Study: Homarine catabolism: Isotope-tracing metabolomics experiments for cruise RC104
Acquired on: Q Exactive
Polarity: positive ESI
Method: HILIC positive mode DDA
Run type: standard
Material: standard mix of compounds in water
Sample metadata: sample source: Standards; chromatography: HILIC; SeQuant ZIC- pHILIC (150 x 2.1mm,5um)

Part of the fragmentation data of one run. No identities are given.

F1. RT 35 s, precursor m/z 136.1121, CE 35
```
121.089:16
136.112:1000
```

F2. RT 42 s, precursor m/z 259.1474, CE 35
```
57.071:298
96.993:178
103.982:178
133.988:181
147.888:205
159.117:178
217.158:481
217.818:185
218.797:1000
231.175:314
249.080:186
251.288:194
```

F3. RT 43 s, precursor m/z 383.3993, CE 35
```
50.057:120
75.916:133
75.940:141
86.905:119
102.932:142
128.954:238
143.184:131
165.139:198
193.133:1000
216.916:140
217.965:448
217.979:408
313.176:305
365.206:163
381.078:173
```

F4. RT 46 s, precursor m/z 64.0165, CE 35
```
52.641:856
53.286:786
54.941:1000
58.066:708
61.800:891
64.019:945
```

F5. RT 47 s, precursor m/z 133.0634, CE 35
```
72.081:582
75.982:794
86.023:601
88.022:1000
105.070:825
```

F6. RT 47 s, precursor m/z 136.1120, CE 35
```
121.089:18
136.112:1000
```

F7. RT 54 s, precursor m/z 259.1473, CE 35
```
62.921:156
133.102:224
161.097:221
189.127:161
217.159:982
218.790:1000
231.175:250
```

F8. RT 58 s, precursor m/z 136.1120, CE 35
```
121.089:17
136.112:1000
```

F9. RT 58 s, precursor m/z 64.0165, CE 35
```
50.405:708
50.723:671
57.816:885
64.019:1000
```

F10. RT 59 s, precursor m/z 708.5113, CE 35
```
57.071:98
64.922:98
226.893:104
327.078:327
355.352:114
383.141:443
439.203:560
448.194:103
486.160:93
495.265:1000
526.554:110
551.328:270
564.572:113
607.391:632
663.454:919
679.115:94
700.024:105
```

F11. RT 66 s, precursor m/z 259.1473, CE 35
```
69.885:187
133.101:268
171.117:295
175.112:203
181.982:211
203.179:215
213.163:225
217.159:686
218.799:1000
231.174:425
```

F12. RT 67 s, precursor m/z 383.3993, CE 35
```
69.912:160
122.160:164
193.134:1000
221.030:711
313.175:421
364.869:242
365.208:235
380.866:195
```

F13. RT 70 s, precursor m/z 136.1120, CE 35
```
121.089:15
136.112:1000
```

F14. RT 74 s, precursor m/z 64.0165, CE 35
```
52.142:458
53.319:391
55.031:440
55.336:418
60.303:465
64.019:1000
```

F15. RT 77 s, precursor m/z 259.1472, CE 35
```
50.903:194
54.064:191
57.071:283
72.989:198
73.069:211
79.990:215
111.983:199
118.862:202
137.847:236
217.159:799
218.787:1000
231.174:288
241.159:209
247.293:251
```

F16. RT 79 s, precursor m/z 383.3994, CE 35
```
82.983:137
121.029:182
128.954:242
136.104:158
145.086:218
193.133:1000
220.781:514
255.840:151
269.263:172
273.813:152
313.176:408
344.959:169
```

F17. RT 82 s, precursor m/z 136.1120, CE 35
```
121.089:23
136.112:1000
```

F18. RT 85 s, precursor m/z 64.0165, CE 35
```
51.570:801
52.821:851
55.540:903
64.019:1000
```

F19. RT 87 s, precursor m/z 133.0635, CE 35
```
71.933:1000
72.899:961
109.949:953
```

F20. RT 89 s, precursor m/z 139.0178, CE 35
```
56.966:1000
61.067:229
72.962:266
73.048:249
73.054:218
82.891:224
121.040:732
```

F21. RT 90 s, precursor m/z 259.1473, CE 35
```
50.930:179
51.013:158
53.060:172
57.071:264
86.114:183
95.086:216
102.877:194
103.114:185
175.179:178
182.828:224
187.147:172
189.127:218
213.163:203
217.159:867
219.170:1000
231.174:490
```

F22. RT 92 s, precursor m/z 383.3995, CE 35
```
62.983:124
68.931:103
69.964:111
72.932:105
86.974:114
104.921:101
112.030:94
128.954:226
145.086:99
153.953:93
193.134:655
201.215:101
215.143:253
215.155:1000
304.344:107
313.176:236
343.131:133
344.743:136
354.754:97
365.207:126
381.312:152
```

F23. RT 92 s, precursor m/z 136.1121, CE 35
```
121.089:16
136.112:1000
```

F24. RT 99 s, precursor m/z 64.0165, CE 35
```
50.872:830
53.144:929
55.071:794
58.479:922
59.361:859
61.514:896
61.818:1000
```

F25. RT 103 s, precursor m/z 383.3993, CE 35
```
75.880:163
102.974:136
145.086:152
170.024:138
182.996:173
193.134:1000
210.186:137
313.175:381
```

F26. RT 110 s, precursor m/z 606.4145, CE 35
```
81.071:46
107.086:52
126.022:289
157.102:40
199.148:55
208.064:88
209.133:133
213.164:75
227.143:182
227.179:49
319.242:183
337.252:431
462.267:1000
480.278:400
498.289:243
561.357:657
```

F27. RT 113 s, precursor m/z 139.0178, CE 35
```
56.966:1000
60.025:269
94.066:324
111.056:591
121.040:933
```

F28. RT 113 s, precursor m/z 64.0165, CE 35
```
54.134:378
61.789:346
64.019:1000
```

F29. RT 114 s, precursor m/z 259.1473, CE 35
```
53.913:161
72.966:135
72.975:179
75.922:170
136.918:138
157.149:135
158.855:178
162.204:134
175.111:169
189.128:172
189.164:266
199.148:169
213.165:185
217.159:755
217.875:1000
231.174:280
```

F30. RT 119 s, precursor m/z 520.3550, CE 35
```
54.929:58
57.071:133
69.933:75
70.040:64
72.996:66
73.021:74
148.004:1000
214.061:931
214.074:356
251.047:425
270.011:80
293.995:73
302.000:141
307.108:379
353.149:73
363.172:515
395.255:408
419.234:393
466.270:99
475.296:353
484.249:212
502.260:433
520.356:175
```

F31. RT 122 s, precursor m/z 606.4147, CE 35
```
126.022:197
159.117:55
199.148:42
208.064:81
209.133:74
213.164:52
227.143:100
319.242:143
337.253:369
462.267:1000
480.278:341
498.289:234
516.298:67
561.357:594
```

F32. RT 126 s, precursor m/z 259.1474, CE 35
```
51.013:418
51.017:464
57.071:688
73.074:493
111.055:445
133.101:741
171.117:582
176.902:479
187.112:623
189.164:688
203.179:552
217.159:1000
```

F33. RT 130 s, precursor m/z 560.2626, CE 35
```
73.009:7
217.974:11
217.987:18
351.232:6
542.252:19
558.234:5
560.263:1000
```

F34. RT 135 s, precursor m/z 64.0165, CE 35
```
54.350:1000
59.588:908
61.694:934
62.312:955
```

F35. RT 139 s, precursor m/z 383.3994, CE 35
```
69.933:119
70.880:137
72.913:143
72.979:151
79.946:122
107.055:118
111.863:114
165.139:174
193.134:871
217.174:1000
279.700:139
282.709:143
313.176:400
365.866:178
380.958:151
```

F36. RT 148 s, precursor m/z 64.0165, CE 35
```
50.531:726
50.875:710
56.751:700
61.937:773
64.019:1000
```

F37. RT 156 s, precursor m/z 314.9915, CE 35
```
168.991:1000
297.290:57
314.992:286
```

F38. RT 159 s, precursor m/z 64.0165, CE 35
```
50.205:969
51.943:979
54.890:879
56.603:856
64.019:1000
```

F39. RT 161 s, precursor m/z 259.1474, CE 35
```
73.007:186
133.101:202
139.075:178
199.149:184
217.159:592
218.846:1000
231.174:291
```

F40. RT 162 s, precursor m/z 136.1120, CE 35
```
121.089:20
136.112:1000
```

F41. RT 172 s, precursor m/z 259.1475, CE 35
```
57.071:187
69.965:172
72.891:208
73.022:189
84.119:168
116.891:183
145.031:185
147.117:223
148.003:174
149.009:224
165.895:180
176.228:194
189.164:185
213.163:211
217.159:547
219.159:1000
231.174:281
247.959:197
```

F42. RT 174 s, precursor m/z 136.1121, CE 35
```
121.089:17
136.112:1000
```

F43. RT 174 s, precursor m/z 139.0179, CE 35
```
56.966:1000
59.922:212
70.051:230
72.987:206
73.100:200
103.077:219
121.040:926
121.943:325
```

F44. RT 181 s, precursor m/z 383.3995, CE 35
```
57.892:151
69.071:215
79.903:195
116.126:141
145.086:229
193.134:1000
197.040:147
197.053:153
218.109:378
218.122:809
227.802:168
313.176:342
```

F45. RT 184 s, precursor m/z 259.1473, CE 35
```
57.071:205
70.085:173
73.099:181
173.132:208
175.112:277
189.128:183
199.147:254
203.107:170
208.138:194
217.159:695
219.223:1000
231.174:357
```

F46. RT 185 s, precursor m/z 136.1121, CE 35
```
121.089:19
136.112:1000
```

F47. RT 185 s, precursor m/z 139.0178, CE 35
```
56.966:814
73.106:226
77.051:197
103.122:203
104.033:229
111.056:247
121.040:1000
121.942:244
129.068:195
```

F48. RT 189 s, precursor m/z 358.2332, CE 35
```
53.020:287
76.099:359
99.009:330
128.953:390
149.197:370
165.018:438
165.914:352
212.033:609
257.184:370
260.206:312
313.175:1000
335.012:369
```

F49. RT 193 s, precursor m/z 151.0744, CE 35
```
94.040:20
95.044:34
124.070:31
151.075:1000
```

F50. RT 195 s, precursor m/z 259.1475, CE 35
```
57.071:406
67.055:333
72.929:302
72.935:379
72.938:279
73.055:370
96.022:321
105.070:348
128.825:342
172.055:351
175.111:418
213.164:383
217.159:846
231.174:1000
241.160:369
250.833:360
```

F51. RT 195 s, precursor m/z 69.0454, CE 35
```
69.045:1000
```
